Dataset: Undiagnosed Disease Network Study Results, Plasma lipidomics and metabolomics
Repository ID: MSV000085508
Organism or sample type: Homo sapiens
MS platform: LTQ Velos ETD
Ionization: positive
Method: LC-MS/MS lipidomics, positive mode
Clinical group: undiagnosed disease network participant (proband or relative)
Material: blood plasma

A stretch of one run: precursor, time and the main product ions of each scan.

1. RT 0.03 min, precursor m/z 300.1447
ion at 86.0255, 87
ion at 114.1271, 92
ion at 139.1084, 64
ion at 158.0392, 80
ion at 165.1149, 91
ion at 183.8926, 225
ion at 239.2126, 69
ion at 240.2350, 159
ion at 241.2054, 188
ion at 242.2414, 114
ion at 254.2135, 126
ion at 257.3051, 165
ion at 258.2519, 73
ion at 264.2506, 116
ion at 269.2965, 47
ion at 273.8163, 95
ion at 282.2246, 932
ion at 283.1822, 999

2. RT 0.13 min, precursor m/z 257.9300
ion at 98.9871, 112
ion at 116.9958, 77
ion at 124.8520, 177
ion at 127.0802, 231
ion at 138.0419, 132
ion at 153.0039, 83
ion at 197.0182, 124
ion at 198.1069, 442
ion at 200.1306, 88
ion at 212.1393, 114
ion at 213.1861, 137
ion at 214.9810, 112
ion at 217.0185, 733
ion at 223.0913, 135
ion at 226.2259, 135
ion at 235.1829, 143
ion at 240.1953, 999
ion at 240.9655, 725

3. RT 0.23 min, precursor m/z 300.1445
ion at 108.9137, 45
ion at 111.1277, 58
ion at 114.0249, 48
ion at 126.1300, 135
ion at 137.1191, 132
ion at 139.1504, 47
ion at 151.1637, 54
ion at 156.1605, 110
ion at 167.9994, 100
ion at 212.1973, 46
ion at 213.9079, 62
ion at 241.1421, 63
ion at 243.2526, 55
ion at 255.7962, 71
ion at 258.2242, 65
ion at 265.0606, 125
ion at 282.1808, 649
ion at 283.1720, 999

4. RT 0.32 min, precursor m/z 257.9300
ion at 99.1056, 227
ion at 117.0852, 60
ion at 137.1755, 136
ion at 139.0180, 163
ion at 149.1884, 132
ion at 156.1410, 74
ion at 181.1799, 88
ion at 184.9788, 119
ion at 186.1923, 148
ion at 199.1781, 56
ion at 216.2224, 315
ion at 217.1412, 394
ion at 221.1290, 48
ion at 223.2110, 160
ion at 234.9759, 331
ion at 239.1347, 126
ion at 240.2824, 705
ion at 241.2459, 999

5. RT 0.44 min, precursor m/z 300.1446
ion at 120.0878, 70
ion at 125.0213, 57
ion at 140.0125, 93
ion at 168.0804, 107
ion at 184.0465, 78
ion at 206.1009, 112
ion at 224.1938, 85
ion at 226.0988, 71
ion at 226.9938, 59
ion at 228.0768, 64
ion at 229.9027, 82
ion at 236.1751, 77
ion at 239.1096, 57
ion at 240.0670, 252
ion at 241.0312, 136
ion at 265.1394, 148
ion at 282.2537, 983
ion at 283.1761, 999

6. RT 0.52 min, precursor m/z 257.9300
ion at 59.0767, 246
ion at 85.0466, 136
ion at 99.0840, 256
ion at 105.0169, 200
ion at 117.0268, 193
ion at 155.0473, 168
ion at 165.1233, 255
ion at 168.0055, 158
ion at 169.0616, 567
ion at 196.9055, 295
ion at 198.0625, 237
ion at 199.2451, 181
ion at 215.2040, 294
ion at 216.8628, 413
ion at 221.2537, 263
ion at 230.0110, 173
ion at 239.0847, 169
ion at 241.0838, 999

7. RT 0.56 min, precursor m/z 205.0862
ion at 104.0991, 153
ion at 146.1519, 58
ion at 148.9867, 999
ion at 161.0037, 40
ion at 162.1000, 73
ion at 163.0208, 153
ion at 187.0311, 151
ion at 188.1100, 65

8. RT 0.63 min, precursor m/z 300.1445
ion at 137.1238, 45
ion at 167.9617, 99
ion at 169.1585, 63
ion at 201.0330, 50
ion at 223.1524, 40
ion at 226.1701, 90
ion at 236.1126, 87
ion at 240.2955, 87
ion at 241.1143, 81
ion at 254.1797, 78
ion at 255.1422, 108
ion at 257.1522, 83
ion at 259.1721, 43
ion at 282.1956, 842
ion at 283.2027, 999

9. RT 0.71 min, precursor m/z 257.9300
ion at 98.9546, 160
ion at 103.0878, 67
ion at 103.9773, 62
ion at 136.9578, 74
ion at 138.1412, 121
ion at 142.1544, 42
ion at 173.0805, 45
ion at 181.0221, 83
ion at 183.1930, 167
ion at 200.9503, 40
ion at 212.0916, 84
ion at 213.1964, 67
ion at 216.0124, 68
ion at 216.8705, 319
ion at 234.8358, 47
ion at 238.9239, 50
ion at 241.1716, 999

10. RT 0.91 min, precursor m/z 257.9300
ion at 71.0753, 61
ion at 99.0099, 96
ion at 117.1122, 262
ion at 125.0299, 55
ion at 139.1643, 70
ion at 142.1096, 81
ion at 146.0735, 46
ion at 174.0384, 83
ion at 188.1982, 107
ion at 197.2289, 105
ion at 198.1486, 295
ion at 215.1891, 200
ion at 216.8715, 379
ion at 223.1928, 72
ion at 230.0509, 96
ion at 239.2303, 563
ion at 240.1609, 520
ion at 241.1841, 999

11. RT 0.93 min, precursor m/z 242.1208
ion at 106.0345, 129
ion at 137.1824, 107
ion at 139.9978, 65
ion at 151.0202, 92
ion at 168.1911, 241
ion at 178.1828, 58
ion at 180.1024, 157
ion at 181.2073, 43
ion at 181.9910, 465
ion at 182.8986, 109
ion at 200.1686, 264
ion at 200.9349, 503
ion at 209.0926, 155
ion at 222.9493, 126
ion at 224.1297, 999

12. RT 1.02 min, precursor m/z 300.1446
ion at 122.9530, 111
ion at 124.0660, 65
ion at 167.9944, 115
ion at 183.1043, 111
ion at 184.1118, 81
ion at 187.1265, 80
ion at 201.0034, 112
ion at 226.2656, 60
ion at 240.2805, 85
ion at 241.0807, 83
ion at 241.8653, 53
ion at 254.1078, 85
ion at 255.2141, 69
ion at 258.3146, 74
ion at 264.0197, 74
ion at 270.3315, 90
ion at 282.1541, 375
ion at 283.0925, 999

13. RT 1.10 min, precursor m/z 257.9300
ion at 99.1295, 452
ion at 101.0604, 109
ion at 136.8914, 501
ion at 141.0298, 139
ion at 153.1884, 78
ion at 160.9750, 106
ion at 175.1159, 145
ion at 178.2193, 71
ion at 184.1670, 60
ion at 187.1958, 87
ion at 197.0399, 264
ion at 199.1400, 241
ion at 212.1866, 153
ion at 213.1285, 355
ion at 217.1262, 650
ion at 230.1011, 76
ion at 239.1686, 253
ion at 241.1808, 999

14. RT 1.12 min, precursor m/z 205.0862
ion at 104.0541, 142
ion at 105.0953, 146
ion at 109.1334, 102
ion at 135.1144, 44
ion at 143.9764, 120
ion at 148.9386, 999
ion at 163.9084, 46
ion at 170.0735, 67
ion at 187.0897, 70

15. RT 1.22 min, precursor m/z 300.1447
ion at 85.0078, 113
ion at 97.0871, 50
ion at 111.9729, 90
ion at 154.1709, 48
ion at 172.9353, 74
ion at 240.2707, 85
ion at 241.1576, 211
ion at 243.1737, 234
ion at 253.9732, 47
ion at 255.2571, 87
ion at 268.3376, 133
ion at 282.2576, 673
ion at 283.2573, 999
ion at 290.7647, 132
ion at 291.9736, 41

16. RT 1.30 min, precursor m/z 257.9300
ion at 89.0520, 73
ion at 99.0020, 331
ion at 121.1028, 99
ion at 128.9662, 59
ion at 131.0490, 67
ion at 134.0512, 45
ion at 160.9292, 67
ion at 183.1653, 49
ion at 184.1477, 59
ion at 197.9542, 126
ion at 201.1356, 69
ion at 216.1720, 137
ion at 217.0043, 324
ion at 239.2420, 115
ion at 240.1334, 597
ion at 241.2251, 999

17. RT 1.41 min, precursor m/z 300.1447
ion at 67.1006, 54
ion at 109.0045, 60
ion at 112.1066, 46
ion at 124.0750, 64
ion at 180.2145, 58
ion at 200.2216, 98
ion at 244.2976, 40
ion at 254.2679, 46
ion at 256.0670, 125
ion at 257.0895, 54
ion at 258.0804, 165
ion at 264.1437, 69
ion at 265.0944, 131
ion at 281.3052, 87
ion at 283.2396, 999

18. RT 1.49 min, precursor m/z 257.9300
ion at 97.0359, 114
ion at 99.0021, 151
ion at 104.0473, 158
ion at 133.0173, 98
ion at 161.1071, 225
ion at 162.2028, 99
ion at 175.0974, 80
ion at 183.0607, 122
ion at 196.1441, 112
ion at 197.9918, 597
ion at 212.0921, 323
ion at 216.9762, 898
ion at 221.1711, 166
ion at 223.1062, 91
ion at 229.1587, 131
ion at 230.0263, 123
ion at 240.0796, 999
ion at 241.1981, 961

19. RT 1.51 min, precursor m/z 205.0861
ion at 104.0838, 156
ion at 105.1053, 99
ion at 145.0676, 62
ion at 149.0161, 999
ion at 159.0062, 46
ion at 163.1425, 143
ion at 187.0646, 392

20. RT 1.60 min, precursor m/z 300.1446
ion at 99.0332, 79
ion at 142.0025, 74
ion at 153.9483, 60
ion at 157.1520, 63
ion at 167.8581, 55
ion at 173.0666, 52
ion at 175.1973, 59
ion at 204.0387, 63
ion at 225.2649, 51
ion at 228.1928, 53
ion at 232.1928, 54
ion at 238.1118, 64
ion at 240.9114, 59
ion at 248.1794, 102
ion at 254.2482, 188
ion at 255.0943, 126
ion at 282.2827, 573
ion at 283.1201, 999

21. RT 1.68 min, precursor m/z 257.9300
ion at 85.0957, 200
ion at 98.8829, 173
ion at 128.9100, 149
ion at 137.0602, 119
ion at 138.0730, 105
ion at 140.1861, 143
ion at 167.9877, 134
ion at 199.0063, 122
ion at 201.1010, 174
ion at 213.0820, 111
ion at 216.2377, 340
ion at 217.0043, 500
ion at 224.8761, 146
ion at 229.0720, 120
ion at 238.2580, 125
ion at 239.0319, 340
ion at 240.0283, 625
ion at 241.1521, 999

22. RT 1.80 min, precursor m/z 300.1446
ion at 129.0782, 63
ion at 166.1166, 55
ion at 167.9527, 114
ion at 180.2121, 85
ion at 194.0884, 169
ion at 212.0741, 109
ion at 237.2767, 61
ion at 238.9244, 50
ion at 240.9977, 125
ion at 242.1780, 57
ion at 254.2289, 88
ion at 255.2479, 70
ion at 264.2354, 164
ion at 265.1827, 54
ion at 266.2971, 47
ion at 281.3519, 54
ion at 282.1150, 746
ion at 283.0867, 999

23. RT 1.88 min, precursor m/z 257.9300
ion at 113.0220, 87
ion at 119.0302, 97
ion at 130.1120, 85
ion at 144.1513, 149
ion at 159.8419, 106
ion at 187.0039, 475
ion at 197.1890, 102
ion at 198.0339, 282
ion at 202.2290, 75
ion at 209.2507, 120
ion at 213.2027, 81
ion at 214.8714, 160
ion at 217.0176, 921
ion at 223.2634, 250
ion at 230.1874, 288
ion at 239.2288, 775
ion at 240.2505, 999
ion at 241.1233, 419

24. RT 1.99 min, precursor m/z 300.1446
ion at 85.0767, 83
ion at 127.9414, 103
ion at 155.0945, 136
ion at 164.1758, 46
ion at 165.1423, 49
ion at 171.1910, 87
ion at 180.9862, 124
ion at 190.0747, 163
ion at 209.0838, 97
ion at 239.1142, 62
ion at 243.1138, 58
ion at 250.2339, 59
ion at 264.2206, 173
ion at 266.1188, 208
ion at 272.1951, 162
ion at 282.2130, 670
ion at 283.2333, 999
ion at 284.3394, 66

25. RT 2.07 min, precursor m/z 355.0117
ion at 239.0378, 58
ion at 247.1816, 105
ion at 293.1087, 342
ion at 294.9850, 582
ion at 309.0374, 999
ion at 311.0828, 176
ion at 336.9719, 583

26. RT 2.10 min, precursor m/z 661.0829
ion at 293.0042, 370
ion at 511.1755, 76
ion at 527.8804, 999
ion at 529.0311, 290
ion at 540.9976, 393
ion at 542.0460, 61
ion at 545.0084, 82
ion at 553.0042, 381
ion at 555.1807, 64
ion at 568.2973, 52
ion at 569.0155, 73
ion at 570.8923, 52
ion at 587.0327, 199
ion at 601.0464, 62
ion at 603.0197, 185
ion at 618.1049, 66
ion at 630.3586, 78
ion at 643.0361, 99

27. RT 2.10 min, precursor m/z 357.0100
ion at 143.0818, 15
ion at 240.9978, 8
ion at 247.0928, 107
ion at 252.9977, 16
ion at 267.0133, 26
ion at 295.0090, 15
ion at 295.9941, 9
ion at 296.9877, 177
ion at 310.0095, 9
ion at 311.0033, 150
ion at 313.0189, 15
ion at 338.9980, 16
ion at 357.0091, 999

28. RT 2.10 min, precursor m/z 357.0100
ion at 247.0582, 127
ion at 265.2145, 73
ion at 283.1694, 70
ion at 295.0148, 452
ion at 296.9740, 547
ion at 297.9195, 51
ion at 310.1129, 104
ion at 311.0212, 999
ion at 312.0777, 210
ion at 313.0064, 96
ion at 337.8478, 71
ion at 339.0550, 806
ion at 340.0568, 209

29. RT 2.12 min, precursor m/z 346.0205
ion at 214.1100, 79
ion at 258.1181, 78
ion at 283.9661, 102
ion at 286.0333, 67
ion at 302.0368, 999
ion at 328.0580, 102

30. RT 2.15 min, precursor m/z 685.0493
ion at 239.1085, 139
ion at 283.1906, 222
ion at 327.2056, 192
ion at 349.4039, 124
ion at 415.3964, 120
ion at 429.0680, 122
ion at 430.0352, 123
ion at 437.1484, 164
ion at 552.1556, 161
ion at 565.0841, 273
ion at 577.0121, 331
ion at 595.0321, 200
ion at 625.0079, 133
ion at 627.1722, 121
ion at 638.9511, 999
ion at 666.1992, 163
ion at 667.0572, 418
ion at 668.1494, 218

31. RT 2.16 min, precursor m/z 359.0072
ion at 113.0082, 72
ion at 160.0526, 107
ion at 243.0223, 163
ion at 247.1106, 118
ion at 296.9282, 571
ion at 298.1950, 153
ion at 299.0221, 616
ion at 299.9810, 133
ion at 311.1047, 162
ion at 312.0164, 108
ion at 313.0162, 999
ion at 314.0820, 44
ion at 315.1627, 178
ion at 339.8542, 244
ion at 341.0646, 990
ion at 342.1282, 63

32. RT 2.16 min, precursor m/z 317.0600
ion at 231.0559, 8
ion at 271.0508, 49
ion at 289.0614, 186
ion at 299.0458, 46
ion at 317.0564, 999

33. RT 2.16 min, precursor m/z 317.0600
ion at 216.2441, 45
ion at 253.0459, 63
ion at 255.0812, 78
ion at 256.2037, 311
ion at 270.9980, 853
ion at 272.1303, 42
ion at 289.0173, 619
ion at 290.1745, 44
ion at 298.9731, 999

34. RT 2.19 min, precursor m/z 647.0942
ion at 231.0758, 142
ion at 315.2311, 115
ion at 331.0778, 254
ion at 347.1477, 324
ion at 452.1689, 134
ion at 470.2320, 118
ion at 480.1221, 109
ion at 512.1939, 176
ion at 529.2761, 337
ion at 530.1575, 162
ion at 539.1625, 302
ion at 547.1651, 435
ion at 586.2908, 91
ion at 587.2811, 96
ion at 589.2354, 89
ion at 615.1841, 777
ion at 629.1694, 999
ion at 630.3098, 425

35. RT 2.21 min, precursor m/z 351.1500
ion at 201.0449, 63
ion at 217.0281, 287
ion at 235.0386, 178
ion at 261.0177, 138
ion at 263.0337, 462
ion at 307.0234, 999
ion at 308.0258, 60

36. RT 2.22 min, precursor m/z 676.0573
ion at 287.0553, 73
ion at 331.0455, 173
ion at 359.0107, 36
ion at 384.9649, 36
ion at 402.9748, 38
ion at 441.0739, 51
ion at 442.0215, 46
ion at 456.0983, 41
ion at 485.0634, 60
ion at 486.0125, 210
ion at 504.0225, 57
ion at 529.0541, 46
ion at 543.0210, 193
ion at 544.0773, 43
ion at 556.0520, 56
ion at 561.0331, 47
ion at 573.0447, 96
ion at 676.0584, 999

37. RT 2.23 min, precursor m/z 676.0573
ion at 375.2144, 102
ion at 376.2024, 47
ion at 456.0896, 163
ion at 482.0475, 85
ion at 500.2152, 83
ion at 544.1435, 164
ion at 561.8431, 94
ion at 570.1562, 67
ion at 576.2189, 53
ion at 588.0867, 242
ion at 614.0785, 98
ion at 615.2507, 78
ion at 618.2157, 61
ion at 632.0038, 999
ion at 644.2213, 144
ion at 657.3375, 170
ion at 658.1849, 374
ion at 659.2542, 93

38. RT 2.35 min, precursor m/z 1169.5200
ion at 583.2145, 566
ion at 584.2104, 999
ion at 585.2024, 566

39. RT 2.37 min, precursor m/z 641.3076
ion at 239.0378, 77
ion at 283.2548, 49
ion at 299.1139, 171
ion at 313.1129, 133
ion at 327.1840, 150
ion at 331.0421, 156
ion at 355.1487, 308
ion at 415.2392, 63
ion at 416.2506, 49
ion at 465.3868, 65
ion at 543.0031, 128
ion at 581.2991, 110
ion at 583.2442, 999
ion at 599.1974, 171
ion at 605.3859, 127
ion at 609.4119, 114
ion at 623.2794, 324
ion at 624.3188, 127

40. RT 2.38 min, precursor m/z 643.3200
ion at 102.0909, 48
ion at 184.1700, 46
ion at 203.0816, 82
ion at 225.0549, 156
ion at 243.0651, 81
ion at 260.1130, 78
ion at 269.0446, 237
ion at 287.0554, 690
ion at 299.1389, 238
ion at 331.0450, 999
ion at 342.1900, 85
ion at 385.2704, 56
ion at 570.1302, 141
ion at 584.1468, 159
ion at 585.1395, 56
ion at 615.1638, 124
ion at 616.1700, 103
ion at 628.1409, 71

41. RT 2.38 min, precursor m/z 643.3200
ion at 287.1161, 46
ion at 331.0534, 530
ion at 584.3640, 73
ion at 585.2086, 999
ion at 625.1605, 103

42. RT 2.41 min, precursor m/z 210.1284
ion at 149.0791, 46
ion at 150.0854, 172
ion at 151.0918, 73
ion at 191.0899, 283
ion at 192.0961, 999
ion at 193.1022, 476

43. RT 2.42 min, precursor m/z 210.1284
ion at 191.0544, 296
ion at 192.0422, 999
ion at 193.0327, 514

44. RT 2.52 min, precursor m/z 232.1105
ion at 76.0307, 61
ion at 96.0360, 180
ion at 97.0778, 138
ion at 156.8627, 76
ion at 173.0278, 121
ion at 186.0890, 81
ion at 187.0671, 43
ion at 213.1805, 112
ion at 214.0566, 999
ion at 215.0741, 648

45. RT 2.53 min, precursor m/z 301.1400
ion at 240.2327, 232
ion at 241.0971, 13
ion at 255.1131, 175
ion at 283.1082, 41
ion at 301.1435, 999

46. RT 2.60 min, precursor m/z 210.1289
ion at 149.0794, 44
ion at 150.0855, 166
ion at 151.0918, 72
ion at 191.0899, 304
ion at 192.0961, 999
ion at 193.1023, 501
ion at 210.1284, 109

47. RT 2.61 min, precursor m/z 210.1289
ion at 191.0952, 269
ion at 192.0625, 999
ion at 193.0622, 491

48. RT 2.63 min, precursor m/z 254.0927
ion at 105.0205, 104
ion at 149.1550, 471
ion at 150.1100, 68
ion at 157.0830, 91
ion at 166.1632, 58
ion at 172.0172, 999
ion at 172.9293, 183
ion at 186.9900, 277
ion at 192.1535, 78
ion at 195.0789, 471
ion at 219.1562, 297
ion at 222.1216, 343
ion at 226.1532, 44
ion at 236.2639, 594
ion at 237.1750, 869

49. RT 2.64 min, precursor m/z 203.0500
ion at 102.0912, 13
ion at 120.9663, 44
ion at 139.0369, 7
ion at 171.0626, 11
ion at 203.0531, 999

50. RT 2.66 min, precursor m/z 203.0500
ion at 86.1001, 610
ion at 102.0825, 153
ion at 120.9592, 827
ion at 124.9699, 136
ion at 129.0938, 222
ion at 131.0153, 127
ion at 143.0648, 999
ion at 144.0621, 282
ion at 146.0971, 487
ion at 149.8987, 200
ion at 156.9295, 64
ion at 171.0083, 421
ion at 185.0570, 94
ion at 187.1097, 159
ion at 193.0546, 186

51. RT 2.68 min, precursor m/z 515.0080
ion at 104.9921, 338
ion at 186.9955, 999
ion at 268.9986, 489

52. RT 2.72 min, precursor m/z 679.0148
ion at 104.9922, 125
ion at 186.9957, 506
ion at 268.9988, 999
ion at 350.9187, 59

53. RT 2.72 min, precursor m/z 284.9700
ion at 104.9922, 403
ion at 120.9663, 999
ion at 186.9965, 40
ion at 202.8862, 139
ion at 202.9698, 223
ion at 203.1743, 403
ion at 225.0361, 188
ion at 226.0274, 100

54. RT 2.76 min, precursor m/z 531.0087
ion at 104.9922, 339
ion at 120.9663, 362
ion at 144.9850, 147
ion at 186.9956, 792
ion at 202.9697, 999
ion at 203.1741, 167
ion at 226.9881, 702
ion at 241.0035, 82
ion at 268.9988, 408
ion at 284.8885, 46
ion at 284.9727, 451
ion at 285.1778, 104

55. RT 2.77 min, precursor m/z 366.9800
ion at 104.9922, 461
ion at 120.9663, 248
ion at 186.9957, 277
ion at 202.1683, 44
ion at 202.8861, 70
ion at 202.9697, 402
ion at 203.1743, 999
ion at 284.8893, 55
ion at 285.1773, 151

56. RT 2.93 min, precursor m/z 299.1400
ion at 183.2361, 122
ion at 197.1032, 91
ion at 198.8263, 144
ion at 209.1110, 111
ion at 211.0836, 174
ion at 215.0905, 135
ion at 217.1530, 150
ion at 225.1429, 273
ion at 227.2722, 134
ion at 239.2379, 385
ion at 243.1260, 137
ion at 253.2833, 456
ion at 254.2248, 93
ion at 257.3044, 149
ion at 263.2214, 401
ion at 271.2109, 372
ion at 281.2578, 999
ion at 282.1525, 258

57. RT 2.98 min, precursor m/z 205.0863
ion at 92.0410, 108
ion at 100.1307, 113
ion at 116.9868, 92
ion at 163.0938, 258
ion at 164.9206, 496
ion at 178.9619, 173
ion at 187.0854, 249
ion at 187.1130, 103
ion at 188.0721, 284
ion at 205.0892, 999

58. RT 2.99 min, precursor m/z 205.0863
ion at 95.1249, 54
ion at 109.1078, 114
ion at 144.8992, 53
ion at 148.9086, 999
ion at 158.9873, 63
ion at 162.9534, 188
ion at 177.1910, 113
ion at 187.1706, 187
ion at 188.2300, 312

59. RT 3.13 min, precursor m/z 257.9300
ion at 98.9882, 143
ion at 140.0241, 120
ion at 154.1112, 152
ion at 181.1241, 133
ion at 183.0646, 388
ion at 197.1396, 195
ion at 198.1121, 999
ion at 206.1702, 100
ion at 212.2255, 99
ion at 216.0690, 417
ion at 216.9113, 401
ion at 221.0873, 156
ion at 223.2482, 113
ion at 226.1364, 128
ion at 229.1217, 234
ion at 239.2053, 362
ion at 240.1394, 399
ion at 241.2032, 369

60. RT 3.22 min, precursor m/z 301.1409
ion at 180.9042, 14
ion at 240.2327, 169
ion at 301.1432, 999

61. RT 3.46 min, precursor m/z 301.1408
ion at 240.2327, 196
ion at 301.1436, 999

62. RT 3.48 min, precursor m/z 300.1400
ion at 197.1523, 44
ion at 226.2082, 44
ion at 282.1791, 323
ion at 283.0832, 999

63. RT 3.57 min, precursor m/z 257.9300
ion at 59.0730, 79
ion at 98.9655, 404
ion at 101.1141, 92
ion at 172.0804, 90
ion at 183.0535, 178
ion at 184.1738, 82
ion at 197.0254, 226
ion at 198.0096, 497
ion at 213.0822, 297
ion at 216.8609, 690
ion at 218.9662, 182
ion at 221.1390, 115
ion at 223.0038, 145
ion at 234.9919, 216
ion at 239.1490, 139
ion at 240.1564, 999
ion at 241.1968, 482
ion at 248.1111, 115

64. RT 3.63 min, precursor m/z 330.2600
ion at 186.0582, 14
ion at 271.1908, 251
ion at 330.2640, 999

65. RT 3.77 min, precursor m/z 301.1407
ion at 240.2326, 183
ion at 245.0773, 9
ion at 301.1438, 999

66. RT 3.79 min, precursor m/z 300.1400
ion at 99.0324, 49
ion at 168.0930, 65
ion at 190.1689, 44
ion at 211.1568, 44
ion at 223.1351, 53
ion at 237.2772, 69
ion at 240.1256, 66
ion at 244.9048, 67
ion at 258.1874, 58
ion at 264.1701, 75
ion at 265.1171, 70
ion at 268.1406, 56
ion at 281.0937, 134
ion at 282.1451, 478
ion at 283.1691, 999

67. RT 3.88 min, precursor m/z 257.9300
ion at 98.9857, 44
ion at 117.1041, 58
ion at 141.1595, 60
ion at 187.2204, 74
ion at 196.9327, 53
ion at 202.2230, 69
ion at 213.0645, 82
ion at 214.1409, 51
ion at 216.8349, 190
ion at 224.1438, 64
ion at 226.2147, 999
ion at 229.2396, 65
ion at 230.2834, 71
ion at 239.1758, 139
ion at 240.1847, 335
ion at 241.1524, 316

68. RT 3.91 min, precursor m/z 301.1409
ion at 106.0651, 9
ion at 240.2325, 184
ion at 301.1437, 999

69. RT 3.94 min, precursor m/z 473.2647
ion at 261.1791, 60
ion at 341.2048, 57
ion at 359.2621, 55
ion at 363.3301, 79
ion at 365.2939, 70
ion at 371.3075, 75
ion at 377.3330, 96
ion at 379.3116, 57
ion at 403.4341, 69
ion at 413.2001, 136
ion at 415.1212, 135
ion at 417.1729, 77
ion at 419.2302, 86
ion at 427.1699, 137
ion at 437.3703, 687
ion at 445.8970, 59
ion at 454.3114, 115
ion at 455.2914, 999

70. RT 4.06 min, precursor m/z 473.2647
ion at 113.0136, 68
ion at 293.2351, 85
ion at 307.0077, 115
ion at 309.1357, 98
ion at 329.2050, 90
ion at 341.1796, 70
ion at 359.0141, 112
ion at 371.2588, 104
ion at 375.2194, 142
ion at 377.3092, 282
ion at 385.2602, 69
ion at 413.3761, 168
ion at 416.9848, 117
ion at 419.3938, 143
ion at 432.1095, 101
ion at 437.4385, 326
ion at 455.4141, 999
ion at 456.1461, 220

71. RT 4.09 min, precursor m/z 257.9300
ion at 116.0024, 96
ion at 122.9386, 109
ion at 143.1105, 114
ion at 159.1292, 123
ion at 160.9330, 105
ion at 167.9779, 114
ion at 172.1685, 107
ion at 187.0652, 120
ion at 197.1144, 442
ion at 198.1541, 137
ion at 202.0673, 135
ion at 209.9146, 103
ion at 216.0462, 84
ion at 216.9204, 397
ion at 226.1053, 116
ion at 234.8799, 108
ion at 240.1944, 545
ion at 241.1767, 999

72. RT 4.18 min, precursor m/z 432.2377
ion at 223.2595, 48
ion at 279.1762, 41
ion at 320.9959, 122
ion at 372.0993, 42
ion at 377.0512, 210
ion at 378.3300, 72
ion at 387.2135, 68
ion at 396.3141, 999
ion at 414.3234, 844
ion at 415.2520, 824

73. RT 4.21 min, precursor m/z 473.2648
ion at 325.1038, 74
ion at 341.0769, 53
ion at 357.2134, 63
ion at 359.4283, 55
ion at 363.2136, 63
ion at 371.1616, 176
ion at 377.2360, 172
ion at 379.3255, 65
ion at 413.3600, 161
ion at 415.3216, 179
ion at 417.2133, 140
ion at 419.1758, 51
ion at 427.2783, 126
ion at 429.3330, 62
ion at 430.9884, 62
ion at 437.2752, 283
ion at 455.1006, 999
ion at 456.0165, 228

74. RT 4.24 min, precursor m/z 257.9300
ion at 95.0046, 276
ion at 134.9034, 104
ion at 149.9919, 110
ion at 151.0934, 104
ion at 173.0552, 145
ion at 198.1609, 111
ion at 199.2087, 186
ion at 199.8268, 105
ion at 204.7940, 172
ion at 216.8808, 782
ion at 223.1417, 140
ion at 226.2014, 208
ion at 229.2923, 147
ion at 230.1819, 220
ion at 235.0932, 341
ion at 239.2030, 506
ion at 240.2289, 794
ion at 241.2712, 999
